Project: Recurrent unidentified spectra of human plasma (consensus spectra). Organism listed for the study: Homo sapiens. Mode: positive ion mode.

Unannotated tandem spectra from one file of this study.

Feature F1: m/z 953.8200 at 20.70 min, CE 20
70.0646  180
72.0803  189
84.0438  70
86.0959  269
101.0704  84
120.0803  262
129.1017  44
136.0752  219
187.1073  999
188.1108  85

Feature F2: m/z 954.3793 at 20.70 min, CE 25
70.0648  345
72.0804  414
84.0440  189
86.0960  414
101.0706  152
120.0804  653
129.1018  158
136.0753  489
187.1074  999
188.1108  85
201.1231  76
216.0976  120
234.1232  64
440.2139  84

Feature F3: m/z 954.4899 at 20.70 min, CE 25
70.0650  355
72.0806  416
84.0443  170
86.0964  417
101.0709  147
120.0806  672
129.1021  151
136.0756  452
173.1283  68
187.1076  999
188.1111  98
201.1233  68
216.0978  137
440.2145  77

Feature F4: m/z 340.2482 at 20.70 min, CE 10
276.9542  11
294.9648  6
340.2482  999

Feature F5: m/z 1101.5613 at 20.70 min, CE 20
72.0804  351
84.0440  157
86.0960  483
120.0804  655
130.0495  360
136.0753  521
147.0760  872
169.0968  127
230.1131  129
248.1239  764
270.1446  230
398.2029  204
416.2138  999
417.2169  201

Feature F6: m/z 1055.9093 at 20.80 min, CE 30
70.0656  151
84.0813  70
86.0968  999
87.1001  48
120.0813  94
129.1027  133
147.0769  68
169.1341  341
197.1291  131
248.1247  53
310.2131  55
367.2346  61
395.2296  70

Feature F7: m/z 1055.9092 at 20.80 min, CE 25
70.0657  91
86.0969  999
87.1002  47
120.0813  81
129.1028  57
147.0770  83
169.1341  331
197.1291  107
248.1247  95
310.2132  68
367.2346  116
395.2295  118
439.2559  48

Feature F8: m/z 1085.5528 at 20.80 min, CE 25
70.0653  419
72.0809  458
84.0445  155
86.0966  563
101.0711  181
120.0809  815
129.1023  187
136.0758  641
141.1023  194
169.0973  465
270.1450  280
288.1556  999
289.1592  131
440.2142  164

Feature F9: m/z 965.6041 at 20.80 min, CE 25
70.0649  366
72.0805  592
84.0442  236
86.0962  581
101.0707  188
120.0805  999
129.1019  219
136.0754  677
141.1020  150
169.0969  274
216.0976  173
270.1446  234
288.1551  547
440.2137  115

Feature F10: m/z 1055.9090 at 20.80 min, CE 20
86.0916  999
147.0718  133
169.1291  277
248.1200  281
310.2087  99
362.1634  159
367.2304  405
395.2255  331
439.2520  132
591.3478  205
924.4994  133
924.8335  211
925.1678  149
1055.9065  265

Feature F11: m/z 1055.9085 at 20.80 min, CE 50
70.0603  461
72.0760  72
84.0397  87
84.0760  528
86.0917  999
87.0950  44
120.0763  213
129.0978  520
130.0454  48
136.0713  85
169.1294  333
197.1245  118
207.1089  62
243.1302  56

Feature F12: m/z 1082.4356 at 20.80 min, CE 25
70.0629  205
72.0786  512
84.0423  243
86.0943  571
120.0787  999
129.1002  267
130.0478  293
136.0736  804
147.0744  475
248.1223  525
270.1431  229
398.2016  186
416.2125  668
440.2126  185

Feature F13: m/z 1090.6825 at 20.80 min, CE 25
70.0644  243
72.0800  544
84.0437  255
86.0957  541
120.0800  999
129.1015  318
130.0491  285
136.0750  799
147.0757  413
248.1235  513
270.1442  224
398.2026  203
416.2133  524
440.2134  206

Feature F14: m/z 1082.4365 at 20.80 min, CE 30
70.0623  260
72.0779  505
84.0416  284
84.0780  176
86.0936  546
101.0682  198
120.0781  999
129.0996  384
130.0472  239
136.0730  760
147.0738  366
248.1219  379
270.1426  170
416.2123  382

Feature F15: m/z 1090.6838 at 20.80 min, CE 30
70.0647  309
72.0804  487
84.0440  310
84.0804  220
86.0961  502
101.0706  191
120.0804  999
129.1018  448
130.0495  235
136.0753  742
147.0760  266
169.0968  183
248.1239  320
416.2137  270

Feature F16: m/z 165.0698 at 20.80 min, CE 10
164.0625  29
165.0699  999
165.1017  6

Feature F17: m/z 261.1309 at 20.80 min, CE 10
220.9345  6
237.9085  13
239.0215  6
261.1309  999

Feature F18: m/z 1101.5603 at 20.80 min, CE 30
70.0652  201
72.0809  496
84.0445  306
86.0965  461
101.0710  212
120.0809  999
129.1023  379
130.0500  263
136.0758  740
147.0765  371
169.0973  164
248.1243  392
270.1450  161
416.2142  352

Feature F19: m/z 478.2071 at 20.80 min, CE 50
67.0542  152
69.0700  230
70.0652  239
81.0700  173
84.0808  350
86.0965  651
112.0757  888
123.0441  942
179.1304  342
285.1847  321
302.1749  999
303.1782  145
380.3310  846
398.3414  276

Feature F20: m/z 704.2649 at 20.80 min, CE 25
62.0603  177
84.0810  156
129.1025  228
144.0658  116
162.0763  356
184.0735  999
268.0583  127
286.0688  416
399.2067  124
416.2139  558
417.2170  799
418.2194  158
447.1377  136
571.1299  124

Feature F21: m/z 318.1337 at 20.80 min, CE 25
201.0546  999
202.0580  75

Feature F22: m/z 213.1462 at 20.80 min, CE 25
131.9743  114
148.9770  292
149.9404  190
149.9849  121
166.9876  999
167.9716  183
171.9930  122
172.9565  100
172.9771  129
173.0009  234
190.0034  429
190.9876  109
208.0141  232
213.1463  622

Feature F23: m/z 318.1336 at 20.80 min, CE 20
164.0706  85
201.0546  999
202.0582  79
299.1404  104
300.1438  45
318.1339  46

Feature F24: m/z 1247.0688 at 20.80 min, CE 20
86.0968  61
120.0812  54
129.1025  51
130.0502  73
136.0761  51
147.0768  257
169.0976  86
248.1244  417
270.1451  162
288.1556  212
398.2033  94
416.2142  999
417.2178  185
440.2146  103

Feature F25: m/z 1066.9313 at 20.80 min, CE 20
70.0627  204
72.0784  205
84.0420  54
86.0941  289
101.0686  68
120.0632  108
120.0785  340
129.0999  60
136.0734  287
141.0999  97
169.0949  275
270.1428  216
288.1535  999
289.1569  130

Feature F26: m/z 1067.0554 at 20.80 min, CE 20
70.0643  295
72.0800  320
84.0436  99
86.0956  437
101.0701  105
120.0647  99
120.0800  586
129.1015  107
136.0749  503
141.1014  145
169.0964  319
270.1440  271
288.1547  999
289.1581  118

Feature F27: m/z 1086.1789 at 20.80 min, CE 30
70.0648  514
72.0805  520
84.0441  277
84.0804  183
86.0961  534
101.0707  241
120.0804  999
129.1019  385
136.0754  727
141.1019  229
169.0969  360
216.0976  154
270.1446  206
288.1551  481

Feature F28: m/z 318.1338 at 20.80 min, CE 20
201.0543  999
202.0577  59
318.1338  54

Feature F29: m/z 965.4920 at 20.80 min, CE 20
70.0647  340
72.0804  622
84.0439  186
86.0960  725
101.0706  180
102.0546  127
120.0804  999
129.1018  136
136.0752  731
141.1019  135
169.0967  339
270.1444  309
288.1549  977
289.1584  135

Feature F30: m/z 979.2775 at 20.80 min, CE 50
70.0645  534
72.0802  486
84.0438  521
84.0802  849
86.0959  387
91.0532  202
101.0699  181
120.0797  992
129.1014  999
130.0490  233
136.0748  699
141.1014  136
147.0755  173
173.1276  172

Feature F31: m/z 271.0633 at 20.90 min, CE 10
271.0632  999

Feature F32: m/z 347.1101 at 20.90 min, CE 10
199.0941  9
347.1101  999

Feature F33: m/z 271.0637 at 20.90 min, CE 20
271.0632  999
271.2056  13

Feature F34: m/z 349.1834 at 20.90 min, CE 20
56.0494  8
171.1199  129
218.1569  27
277.2162  6
285.1005  17
295.2264  9
303.1114  6
349.1827  999

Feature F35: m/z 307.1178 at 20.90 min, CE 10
113.0598  175
141.0910  999
142.0944  45
159.1016  102
289.1798  42
307.1175  149

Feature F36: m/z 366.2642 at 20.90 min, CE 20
60.0794  41
83.0843  31
85.0271  136
121.0636  106
138.0541  31
149.0587  71
160.0596  38
167.0693  73
168.0645  39
187.1474  30
325.1020  121
343.1132  459
344.1165  68
366.2638  999

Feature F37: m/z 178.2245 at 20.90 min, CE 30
55.9343  597
79.0541  74
81.0698  86
91.0541  86
93.0698  88
95.0854  76
105.0698  131
114.9714  999
119.0854  180
127.9797  118
132.9587  112
133.1010  73
137.9874  142
145.9903  115

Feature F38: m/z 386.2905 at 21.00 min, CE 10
385.2947  12
385.3465  185
386.2901  999
386.3485  83

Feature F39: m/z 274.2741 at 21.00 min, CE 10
274.2741  999

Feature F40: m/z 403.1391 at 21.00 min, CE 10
55.0524  90
83.0839  999
175.1104  215
217.1212  614
218.1246  52
235.1319  267
263.1269  94
293.0649  77
329.1378  81
375.1435  161
379.1061  84
380.1095  50
385.1278  41
403.1383  651

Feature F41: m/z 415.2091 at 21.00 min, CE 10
397.1976  8
415.2089  999

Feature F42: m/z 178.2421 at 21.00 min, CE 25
55.9344  155
81.0698  118
91.0541  106
95.0604  264
95.0854  122
96.9609  120
105.0698  155
114.9715  814
119.0855  163
127.9797  195
133.1010  137
137.0821  999
137.9874  180
155.9746  111

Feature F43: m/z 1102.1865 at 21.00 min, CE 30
70.0649  228
72.0805  490
84.0442  308
84.0805  191
86.0962  455
101.0707  218
120.0805  999
129.1020  427
130.0496  243
136.0754  713
147.0761  326
169.0970  165
248.1240  370
416.2138  320

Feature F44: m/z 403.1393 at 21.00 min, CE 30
55.0526  519
83.0841  999
85.0269  91
97.0270  41
129.0897  42
135.0428  101
141.0170  100
175.1107  713
176.1139  54
217.1214  337
269.1014  94

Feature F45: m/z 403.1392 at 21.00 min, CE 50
55.0525  772
79.0527  57
83.0841  300
85.0268  999
97.0269  100
105.0684  74
125.0584  53
129.0897  133
133.0635  102
135.0428  453
135.0538  69
141.0170  108
147.0792  52
175.1107  280

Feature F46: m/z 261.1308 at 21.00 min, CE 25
148.3633  28
148.3851  32
193.0161  6
239.0211  9
261.1309  999

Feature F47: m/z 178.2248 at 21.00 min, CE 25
55.9345  223
76.0216  112
114.9715  999
119.0855  132
121.1011  87
127.9798  147
137.9871  107
142.0526  139
145.9903  140
152.0076  101
155.9748  145
165.0045  94
165.9980  316
169.0648  392

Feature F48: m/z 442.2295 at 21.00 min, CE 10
129.1019  31
424.2184  14
442.2296  999

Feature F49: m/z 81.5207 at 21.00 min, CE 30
53.0387  295
54.0339  323
55.0543  120
56.9649  999
65.0386  41
67.0418  174
79.0179  63
79.0543  261

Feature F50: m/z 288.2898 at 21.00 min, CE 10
220.9342  6
265.9033  7
288.2896  999

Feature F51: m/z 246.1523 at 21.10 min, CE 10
142.1588  22
176.9717  16
194.9823  7
200.1466  16
204.9667  122
222.9773  24
227.1819  9
229.1255  127
230.1289  8
246.1520  999

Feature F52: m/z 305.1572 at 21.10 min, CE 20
122.0809  12
180.1016  5
305.1569  999

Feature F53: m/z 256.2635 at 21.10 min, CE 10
255.2108  21
256.0958  10
256.1176  31
256.1318  5
256.2144  7
256.2634  999

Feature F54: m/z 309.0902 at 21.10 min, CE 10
309.0900  999

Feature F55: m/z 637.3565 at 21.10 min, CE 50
70.0641  144
72.0797  53
84.0434  62
84.0797  213
86.0954  141
110.0703  91
120.0797  68
129.1012  97
136.0745  50
184.0724  143
461.3232  999
462.3265  116

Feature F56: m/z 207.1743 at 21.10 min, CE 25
84.9597  999
102.9702  294
120.9808  183
125.9862  99
143.9968  185

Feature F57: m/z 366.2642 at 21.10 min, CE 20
85.0284  297
87.0443  297
95.0858  415
115.0392  407
175.0756  439
177.0911  263
193.0862  404
203.0704  506
221.0810  484
225.1122  266
235.1693  911
331.1903  283
349.2006  619
366.2638  999

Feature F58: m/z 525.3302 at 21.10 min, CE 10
184.0714  110
349.2892  7
385.2729  48
525.3289  999

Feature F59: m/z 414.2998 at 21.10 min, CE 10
76.0389  14
271.1534  16
339.2672  23
391.1780  14
397.2937  24
414.2996  999

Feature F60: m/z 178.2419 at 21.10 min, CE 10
95.0854  68
96.9608  111
114.9714  296
119.0854  114
121.1011  123
133.1010  115
137.0821  695
137.0959  125
137.9642  459
137.9875  999
150.0914  55
155.9747  747
161.0960  168
161.1323  195

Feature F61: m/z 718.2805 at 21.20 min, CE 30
62.0583  506
109.0268  117
142.0248  203
144.0639  322
162.0746  826
184.0355  117
243.0251  165
250.0462  129
268.0568  363
286.0674  999
404.0942  117
447.1365  256
528.0870  223
571.1295  163

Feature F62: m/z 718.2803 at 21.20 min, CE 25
62.0587  406
142.0251  156
144.0642  326
162.0748  863
243.0253  106
250.0464  97
268.0571  293
286.0676  999
404.0945  93
447.1367  361
509.1331  173
528.0873  160
571.1296  309
689.1562  104

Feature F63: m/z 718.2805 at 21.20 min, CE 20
62.0576  220
142.0241  74
144.0633  203
162.0738  620
268.0562  152
286.0668  696
447.1362  285
488.1132  135
509.1327  999
510.1355  67
571.1292  313
580.3680  75
696.7586  105
718.2799  238

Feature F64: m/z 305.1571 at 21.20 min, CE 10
281.1423  8
287.2022  8
303.2316  8
303.2713  10
305.1568  999

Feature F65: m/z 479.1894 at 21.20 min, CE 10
62.0602  61
109.0284  44
144.0654  31
162.0761  116
239.2369  53
268.0580  34
286.0686  160
337.2731  42
339.7579  76
340.0928  32
401.2895  90
419.3002  129
420.3035  34
479.1903  999

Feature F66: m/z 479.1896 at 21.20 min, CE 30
62.0602  429
81.0336  210
86.0602  170
95.0856  161
109.0285  404
124.0158  214
127.0390  192
142.0264  237
144.0655  346
162.0761  999
243.0263  296
268.0580  381
286.0686  804
447.1377  200

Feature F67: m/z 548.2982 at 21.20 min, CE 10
184.0726  84
373.2731  10
548.2980  999

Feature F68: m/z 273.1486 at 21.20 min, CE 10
244.1316  33
253.1369  799
255.2103  54
262.1422  745
264.1429  65
273.1485  999

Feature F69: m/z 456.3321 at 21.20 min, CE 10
456.3317  999

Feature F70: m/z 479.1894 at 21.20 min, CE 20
62.0598  319
81.0333  166
109.0282  316
124.0155  154
144.0652  302
162.0759  999
239.2368  211
243.0262  159
268.0579  276
286.0684  769
333.1442  227
367.1043  172
401.2892  204
447.1372  235

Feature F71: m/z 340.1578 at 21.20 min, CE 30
57.0694  325
88.0388  817
195.0471  722
197.0627  54
219.1377  271
220.1456  59
251.1098  999
252.1131  85
253.1253  61
317.1635  41

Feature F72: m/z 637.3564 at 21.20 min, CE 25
184.0731  154
461.3232  999
462.3270  135
637.3548  307

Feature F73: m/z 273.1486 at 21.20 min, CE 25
76.0394  239
81.0700  572
95.0856  222
105.0700  170
107.0856  334
188.0706  304
196.1121  297
244.1316  999
253.1368  874
255.1377  751
255.2106  441
262.1422  174
264.1431  516
273.1471  325

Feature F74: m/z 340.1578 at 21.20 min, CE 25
57.0688  104
88.0384  542
195.0469  381
219.1375  172
251.1096  999
252.1130  78
253.1254  62
284.0948  44
340.1578  95

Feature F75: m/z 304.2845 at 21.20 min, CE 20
57.0699  37
58.0650  39
71.0854  31
74.0600  53
95.0853  41
121.1009  37
122.0812  354
187.1480  41
211.1478  62
229.1585  99
241.1108  112
259.1210  52
287.1633  31
304.2845  999

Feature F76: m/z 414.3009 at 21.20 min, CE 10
76.0392  102
158.0809  92
214.1669  40
228.1459  47
320.2455  209
321.2480  60
337.2525  149
338.2559  999
339.2587  340
396.2879  59

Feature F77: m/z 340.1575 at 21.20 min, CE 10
88.0394  58
219.1379  19
251.1098  180
252.1129  14
253.1255  11
276.9540  33
284.0948  29
294.9647  22
298.8770  10
299.1533  13
317.1634  92
318.1668  8
321.2590  17
340.1575  999

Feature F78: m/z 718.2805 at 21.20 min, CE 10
162.0743  5
286.0671  21
509.1326  52
571.1291  12
580.3682  11
656.7751  7
687.7531  15
688.2525  5
696.7581  9
697.2594  5
718.2795  999

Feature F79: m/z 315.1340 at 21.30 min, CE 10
201.0547  86
253.0748  6
315.1340  999

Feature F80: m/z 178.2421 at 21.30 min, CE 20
55.9344  84
81.0698  81
95.0855  84
96.9610  410
114.9715  999
119.0854  132
121.1011  96
127.9798  194
133.1012  91
137.0822  186
137.9642  168
137.9875  335
155.9747  213
161.1324  97

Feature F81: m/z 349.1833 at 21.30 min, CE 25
56.0489  8
77.0051  13
94.0316  17
133.1040  31
135.0832  9
143.0881  22
171.1197  171
218.1568  12
349.1827  999

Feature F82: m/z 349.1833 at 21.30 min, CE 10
285.1005  15
303.1109  5
308.1165  9
349.1823  999

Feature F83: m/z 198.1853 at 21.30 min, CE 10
198.1854  999

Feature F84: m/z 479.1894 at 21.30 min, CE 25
62.0602  393
81.0337  181
109.0285  395
124.0158  157
142.0265  193
144.0656  331
162.0761  999
239.2370  184
243.0263  224
250.0474  138
268.0580  326
286.0686  814
337.2733  203
447.1374  245

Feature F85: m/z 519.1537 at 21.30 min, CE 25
235.0635  72
253.0742  934
254.0778  70
271.0848  999
272.0882  67
276.0902  156
294.1007  127
297.0640  457
315.0746  722
320.0800  95
338.0905  83
431.1737  676
432.1770  99
475.1636  295

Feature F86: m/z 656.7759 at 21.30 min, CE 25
62.0594  454
142.0257  123
144.0649  123
162.0755  561
168.0649  133
204.0860  234
243.0258  180
268.0576  266
274.0915  221
286.0681  999
366.1391  161
404.0951  131
447.1371  819
448.1165  256

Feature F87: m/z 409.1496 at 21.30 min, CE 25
85.0267  54
95.0839  43
141.0168  62
184.0723  150
209.1162  999
210.1198  89
251.1269  234
344.2555  62
347.1297  46
367.1384  948
368.1424  116
368.3890  42
407.1648  66
409.1488  357

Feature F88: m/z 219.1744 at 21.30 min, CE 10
219.1017  18
219.1153  7
219.1384  36
219.1744  999
219.2102  7

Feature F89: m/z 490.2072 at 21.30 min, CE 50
69.0699  529
84.0807  168
86.0964  231
112.0756  888
131.0490  160
141.0697  284
164.1069  129
169.0647  999
197.0596  385
201.0909  307
229.0858  712
427.2709  296
445.2820  230
471.2597  186

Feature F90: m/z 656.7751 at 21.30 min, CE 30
62.0587  839
86.0588  146
109.0271  179
124.0145  155
142.0252  240
144.0642  189
162.0748  738
208.0360  169
243.0255  316
268.0571  445
274.0910  137
286.0677  999
404.0945  191
447.1368  558

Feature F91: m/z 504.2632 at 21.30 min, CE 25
184.0732  6
362.2767  16
363.2874  8
416.1983  7
417.1867  6
442.1782  6
443.1643  14
460.1893  10
461.1761  9
468.2186  15
469.1436  20
486.2259  7
487.1539  41
504.2632  999
